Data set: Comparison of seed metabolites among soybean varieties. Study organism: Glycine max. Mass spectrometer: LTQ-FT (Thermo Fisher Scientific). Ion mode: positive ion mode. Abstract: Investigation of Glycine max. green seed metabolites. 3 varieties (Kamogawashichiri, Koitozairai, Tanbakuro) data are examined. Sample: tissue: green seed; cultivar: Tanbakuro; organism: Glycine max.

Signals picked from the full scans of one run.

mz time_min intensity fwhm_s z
387.202 18.45 6.1e3 18 -
867.212 18.49 2.8e4 13 1
884.240 18.49 6.4e3 11 1
584.255 18.58 1.9e4 10 1
235.181 18.58 9.4e3 10 -
679.260 18.65 1.9e4 9 1
406.207 18.65 8.1e3 12 -
581.166 18.69 2.2e4 11 1
598.192 18.69 1.8e4 16 1
871.245 18.69 1.5e4 11 1
145.542 18.69 9.4e3 11 -
291.086 18.73 1.4e5 11 1
291.080 18.73 2.6e4 11 1
888.271 18.73 1.1e4 13 1
291.092 18.76 7.9e3 18 1
765.261 18.76 7.8e3 9 -
537.124 19.10 6.3e3 11 -
380.032 19.19 5.9e3 11 1
624.287 19.23 2.2e4 13 1
741.226 19.23 9.3e3 11 -
1139.654 19.28 5.7e3 87 -
492.208 19.41 2.3e4 10 1
380.032 19.41 7.6e3 31 -
475.181 19.45 1.3e4 16 1
417.118 19.54 2.0e4 13 -
493.192 19.54 5.4e3 10 -
490.228 19.66 6.6e3 10 -
614.172 19.75 5.2e3 13 -
447.128 19.80 1.0e4 11 -
867.213 19.88 1.1e4 11 1
235.180 19.88 1.0e4 55 -
380.032 19.88 7.9e3 49 -
611.161 19.93 1.1e4 8 1
625.276 19.97 5.7e3 146 -
579.163 20.28 7.5e3 12 -
579.150 20.32 6.2e4 12 1
579.127 20.32 1.1e4 12 1
469.182 20.32 6.6e3 9 -
378.035 20.36 1.2e4 299 -
597.145 20.40 1.0e4 13 1
519.113 20.44 2.1e4 10 1
614.172 20.44 1.8e4 13 1
235.180 20.53 1.1e4 54 -
495.113 20.53 5.4e3 18 -
435.129 20.62 1.8e4 11 1
567.136 20.66 1.3e4 13 1
565.156 20.66 1.1e4 11 -
584.162 20.66 1.1e4 13 1
380.032 20.71 8.6e3 33 1
531.244 20.75 9.4e3 10 -
465.103 20.79 3.8e4 10 1
465.088 20.79 6.6e3 10 -
465.111 20.79 5.6e3 10 -
537.124 20.92 8.2e3 13 -
554.151 20.92 6.3e3 13 -
681.167 20.96 8.6e3 10 -
613.140 20.96 5.7e3 15 -
251.555 21.19 2.1e4 8 2
1111.393 21.19 5.5e3 12 1
251.564 21.19 5.5e3 10 -
503.118 21.23 4.6e5 12 1
1005.231 21.23 1.3e5 8 1
503.101 21.23 6.0e4 12 1
251.557 21.23 2.1e4 12 2
251.559 21.23 1.9e4 10 -
1005.163 21.23 1.7e4 8 1
504.105 21.23 1.3e4 12 1
502.599 21.23 6.5e3 8 -
520.145 21.23 5.3e3 14 1
1035.240 21.26 4.1e4 8 1
251.561 21.26 1.5e4 8 -
235.180 21.26 1.2e4 76 -
503.143 21.26 6.9e3 14 1
533.129 21.29 7.4e4 8 1
533.110 21.29 1.6e4 10 1
533.091 21.29 1.0e4 8 -
533.142 21.29 9.3e3 10 1
1269.614 21.35 8.1e3 8 -
667.298 21.43 1.5e4 10 -
235.181 21.43 9.6e3 10 1
503.191 21.56 1.1e4 9 1
450.227 21.60 5.3e4 9 1
450.213 21.60 9.1e3 9 1
450.235 21.60 7.6e3 9 -
534.248 21.60 5.1e3 17 -
433.113 21.63 3.3e4 9 1
789.281 21.63 2.0e4 9 1
521.130 21.71 1.0e4 10 -
235.181 21.71 9.8e3 10 -
380.032 21.76 8.1e3 65 -
460.211 21.93 8.0e3 24 1
639.156 22.06 6.3e3 13 1
656.182 22.06 5.3e3 16 -
1140.657 22.11 5.7e3 89 -
435.129 22.19 7.5e3 11 -
667.224 22.29 5.7e3 11 -
1137.571 22.33 3.5e4 11 1
378.035 22.33 1.3e4 71 -
235.181 22.33 1.1e4 11 -
609.145 22.33 8.9e3 16 1
1253.619 22.38 6.7e3 11 1
365.196 22.46 7.8e3 11 -
235.180 22.51 1.2e4 40 -
1121.574 22.51 1.2e4 11 -
779.139 22.51 6.0e3 26 -
235.180 22.73 1.5e4 34 -
862.465 22.77 6.6e4 10 -
440.249 22.77 5.0e4 12 1
423.223 22.77 1.7e4 12 -
440.257 22.77 1.0e4 12 -
440.236 22.77 8.4e3 12 -
440.264 22.77 7.4e3 10 -
860.384 22.81 2.2e4 9 -
656.182 22.81 2.2e4 17 1
1078.400 22.81 2.0e4 12 1
860.584 22.81 1.7e4 9 -
639.156 22.81 1.7e4 14 1
860.184 22.81 1.6e4 9 -
860.785 22.81 1.3e4 9 -
433.098 22.81 1.0e4 14 -
903.772 22.81 8.5e3 9 -
1075.480 22.81 6.9e3 9 -
903.570 22.81 6.0e3 9 -
775.941 22.84 3.4e4 16 1
776.141 22.84 3.3e4 16 -
775.741 22.84 3.1e4 16 1
776.342 22.84 2.5e4 14 -
969.424 22.84 2.1e4 16 2
969.675 22.84 2.1e4 14 2
775.540 22.84 1.7e4 16 1
969.173 22.84 1.1e4 18 -
1107.561 22.88 1.8e4 9 1
609.145 23.00 2.1e4 15 1
626.172 23.00 1.6e4 13 1
259.552 23.00 1.1e4 9 2
380.032 23.00 9.4e3 160 -
519.124 23.03 2.2e4 13 1
1127.252 23.03 1.3e4 10 1
259.555 23.03 1.0e4 12 2
519.061 23.03 5.1e3 10 -
1323.624 23.03 5.1e3 8 1
519.113 23.07 3.6e5 12 1
1037.219 23.07 5.6e4 10 1
376.038 23.07 1.6e4 403 -
259.553 23.07 1.6e4 12 2
1037.148 23.07 8.3e3 8 1
762.392 23.13 1.7e4 8 -
1091.566 23.24 6.9e3 18 -
656.182 23.24 6.2e3 10 -
521.129 23.29 3.9e4 14 1
596.161 23.29 1.2e4 14 1
579.135 23.29 9.9e3 14 -
580.139 23.29 6.4e3 14 -
624.307 23.38 4.1e4 11 2
1247.609 23.38 3.4e4 11 1
743.350 23.38 2.4e4 11 1
798.558 23.38 6.0e3 16 -
235.181 23.43 1.1e4 11 -
798.758 23.43 6.5e3 21 -
798.357 23.48 6.3e3 26 -
478.228 23.56 3.2e4 12 1
443.191 23.56 1.0e4 12 -
922.401 23.56 9.1e3 7 -
478.212 23.56 6.1e3 10 -
478.238 23.56 5.9e3 12 -
1123.677 23.56 5.1e3 18 1
519.244 23.64 9.7e3 10 -
1218.600 23.64 8.0e3 10 -
521.130 23.68 3.1e4 13 1
1245.593 23.73 3.8e4 13 1
623.300 23.73 2.8e4 13 2
1107.560 23.77 1.1e4 11 1
577.156 23.77 8.9e3 8 -
667.307 23.82 9.7e3 11 2
848.392 23.86 3.2e4 11 1
1091.567 23.91 6.8e3 8 -
1337.639 23.95 4.3e4 10 1
945.507 23.95 1.5e4 10 1
943.528 23.95 1.4e4 10 1
1337.519 23.95 6.4e3 10 1
773.550 23.99 8.9e3 24 -
784.753 23.99 7.7e3 29 -
784.954 23.99 6.1e3 47 -
965.934 23.99 5.3e3 16 2
773.349 24.04 9.2e3 19 -
773.148 24.04 7.4e3 35 -
1105.581 24.04 6.0e3 8 -
1121.576 24.04 5.9e3 11 -
966.184 24.08 8.7e3 27 2
773.750 24.08 7.3e3 21 -
784.553 24.08 5.3e3 24 -
235.180 24.13 1.5e4 65 -
1331.592 24.13 7.2e3 16 1
1353.636 24.17 1.2e4 11 1
677.320 24.17 7.4e3 11 -
666.299 24.22 1.7e4 16 2
1307.630 24.26 1.2e4 8 1
479.119 24.31 4.5e4 10 1
479.103 24.31 6.6e3 10 -
479.136 24.31 5.9e3 10 -
537.124 24.47 7.4e3 13 -
524.141 24.83 5.4e3 13 -
1091.564 24.91 4.1e4 15 1
235.180 24.91 1.3e4 37 1
505.134 24.95 1.9e4 10 1
1289.619 25.04 9.8e3 11 1
645.312 25.04 8.2e3 11 2
235.182 25.22 1.0e4 11 1
1191.581 25.26 8.1e3 13 1
1075.570 25.35 3.0e4 11 1
1395.647 25.57 1.2e4 11 1
1107.561 25.57 7.2e3 24 1
698.325 25.57 6.6e3 22 2
975.518 25.57 6.0e3 13 1
517.135 25.62 1.1e4 11 -
929.511 25.62 7.2e3 11 -
235.181 25.75 1.0e4 11 -
727.328 25.89 9.3e4 11 2
727.346 25.89 1.3e4 11 2
735.842 25.89 5.3e3 11 -
235.180 25.93 1.4e4 58 -
698.325 26.03 2.9e4 14 2
1395.645 26.03 1.6e4 11 1
975.518 26.08 1.0e4 14 1
719.331 26.13 3.1e4 11 2
929.511 26.13 1.0e4 8 -
1107.517 26.17 1.1e4 11 1
666.318 26.26 9.2e3 14 2
265.143 26.35 7.4e3 11 -
1139.654 26.35 7.2e3 87 -
810.917 26.40 1.5e4 271 -
690.829 26.40 6.7e3 13 -
1379.651 26.40 5.4e3 11 1
265.143 26.44 1.6e4 10 -
1231.613 26.58 2.5e4 11 1
616.310 26.58 1.5e4 11 2
975.519 26.67 5.5e3 14 -
945.507 26.71 6.1e3 13 -
665.310 26.76 7.2e3 11 2
1233.592 26.85 1.1e4 16 1
646.302 26.85 1.0e4 11 2
659.310 27.03 1.9e4 14 2
1317.616 27.03 1.7e4 14 1
625.276 27.03 7.0e3 615 -
380.032 27.07 9.7e3 181 -
235.181 27.16 1.2e4 11 -
235.180 27.30 1.4e4 49 -
1233.592 27.34 2.0e4 14 1
1085.555 27.34 2.0e4 19 1
617.300 27.34 1.4e4 14 2
235.180 27.48 1.4e4 38 1
727.844 27.57 5.6e3 21 2
1437.660 27.61 6.1e4 16 2
1437.515 27.61 7.8e3 13 2
719.296 27.61 7.4e3 19 2
1438.245 27.61 7.3e3 10 2
1437.743 27.66 9.1e3 13 1
1437.600 27.66 8.8e3 16 2
1437.806 27.66 8.7e3 13 2
1438.419 27.66 7.3e3 16 -
719.331 27.70 4.7e4 21 2
975.518 27.70 1.9e4 21 1
1107.561 27.70 8.0e3 19 1
719.350 27.70 6.4e3 21 1
711.334 28.02 3.3e4 14 2
380.032 28.02 1.1e4 33 -
1430.680 28.02 6.4e3 11 -
1421.663 28.07 4.7e4 14 1
1422.165 28.07 3.1e4 14 2
959.523 28.07 1.2e4 14 1
1421.600 28.07 8.2e3 14 1
1422.101 28.07 5.6e3 11 2
1415.157 28.07 5.5e3 11 -
1083.539 28.21 2.3e4 11 1
235.180 28.25 1.3e4 38 -
687.323 28.39 3.8e4 11 2
1373.641 28.39 1.4e4 11 1
1139.654 28.53 8.5e3 59 -
235.180 28.70 1.4e4 35 -
1087.571 28.74 2.3e4 13 1
1053.529 28.79 5.3e3 11 1
1083.540 28.88 9.4e3 16 1
1140.657 28.88 5.6e3 59 -
449.266 28.88 5.5e3 59 1
811.419 28.97 7.7e3 301 -
686.315 29.01 6.1e3 8 2
638.305 29.14 2.1e4 16 2
945.507 29.14 7.2e3 16 1
1275.603 29.19 9.5e4 14 1
1276.105 29.19 6.2e4 11 2
813.464 29.19 1.7e4 14 1
1275.493 29.19 1.2e4 14 1
1284.117 29.19 7.4e3 11 2
1275.382 29.19 7.4e3 14 1
235.180 29.37 1.4e4 14 -
1245.593 29.68 2.6e4 14 1
235.180 29.68 1.3e4 43 -
623.300 29.68 8.5e3 14 2
783.454 29.68 7.3e3 11 1
1262.620 29.68 5.2e3 11 -
959.522 29.82 2.4e4 14 1
810.416 29.91 1.9e4 303 -
1073.555 30.09 2.1e4 11 1
1045.558 30.18 5.9e4 13 1
235.180 30.18 1.4e4 30 1
1045.486 30.18 9.2e3 13 1
943.526 30.49 1.8e5 14 1
471.749 30.49 8.7e3 14 2
943.439 30.53 1.1e4 14 1
943.406 30.53 1.1e4 14 1
471.757 30.53 8.3e3 14 2
235.180 30.57 1.6e4 57 -
235.182 30.74 1.1e4 11 -
1139.653 30.83 8.4e3 87 -
610.284 30.96 7.1e3 232 -
1045.559 30.96 6.0e3 21 1
1043.542 31.09 5.8e3 11 1
1015.548 31.14 1.2e4 13 1
1029.528 31.23 1.6e4 11 1
1140.657 31.27 6.9e3 85 -
927.496 31.40 5.9e3 10 -
913.516 31.53 3.2e4 12 1
899.501 31.53 5.5e3 12 1
269.070 31.56 1.2e4 9 1
877.355 31.60 2.0e4 18 -
269.074 31.60 1.9e4 15 1
134.539 31.60 8.8e3 11 -
269.080 31.64 1.3e5 13 1
537.155 31.64 8.3e4 13 1
270.084 31.64 3.3e4 13 1
269.076 31.64 2.7e4 13 1
269.084 31.64 1.9e4 18 1
269.071 31.64 1.8e4 13 1
646.110 31.64 1.4e4 18 1
537.135 31.64 1.3e4 13 1
537.166 31.64 1.1e4 13 1
134.539 31.64 8.8e3 13 -
1029.527 31.64 5.6e3 13 1
644.111 31.67 5.2e3 18 1
1123.677 31.71 7.2e3 80 1
878.358 31.71 6.9e3 20 1
235.181 31.78 1.1e4 9 -
941.511 31.94 1.9e4 14 1
235.180 31.94 1.5e4 14 -
380.032 31.94 1.0e4 219 -
1085.553 31.98 1.4e5 16 1
542.768 31.98 9.9e3 16 2
542.758 31.98 7.9e3 14 2
797.468 32.01 2.5e4 13 1
1085.603 32.01 1.6e4 18 1
1085.638 32.01 1.3e4 18 1
235.180 32.17 1.6e4 35 -
1139.653 32.26 6.7e3 28 -
1117.580 32.34 1.1e4 13 1
610.284 32.39 7.5e3 62 -
1070.061 32.52 2.5e4 12 1
235.181 32.56 1.1e4 10 -
376.038 32.64 2.0e4 690 -
1055.543 32.64 7.8e3 11 1
1102.701 32.67 1.4e4 53 -
1071.454 32.71 5.3e3 33 -
1069.557 32.74 3.4e5 18 1
534.762 32.74 1.5e4 23 1
534.782 32.74 9.6e3 14 2
534.771 32.74 8.3e3 21 2
1070.695 32.74 5.9e3 16 1
923.500 32.78 4.6e4 14 1
1069.593 32.78 3.9e4 16 -
1069.345 32.78 6.1e3 21 3
923.533 32.78 5.8e3 14 1
1069.485 32.81 4.0e4 23 1
1069.408 32.84 2.7e4 30 1
1101.697 32.84 2.0e4 51 -
1070.451 32.84 1.6e4 30 -
535.263 32.84 7.0e3 30 -
1069.316 32.84 5.5e3 21 -
378.035 32.91 1.5e4 686 -
1085.554 32.98 6.5e3 11 1
1055.544 33.02 6.1e3 11 1
316.286 33.10 5.6e3 15 -
316.284 33.14 1.2e4 15 1
1357.645 33.14 8.2e3 12 1
679.325 33.14 7.1e3 12 2
1139.654 33.18 8.1e3 43 -
235.181 33.31 1.4e4 11 1
1155.561 33.35 2.2e4 13 1
235.180 33.40 1.6e4 40 1
1140.656 33.40 5.2e3 43 -
1039.547 33.71 1.1e5 22 1
677.374 33.71 1.1e4 13 -
266.232 33.71 7.4e3 19 -
743.437 33.71 6.6e3 16 1
694.401 33.71 6.6e3 16 1
1040.049 33.75 3.4e4 19 2
1039.572 33.75 1.9e4 16 1
893.490 33.75 1.8e4 16 1
1039.476 33.75 1.7e4 22 1
1039.404 33.75 1.6e4 19 1
1039.442 33.75 1.5e4 16 1
1039.500 33.75 1.3e4 19 1
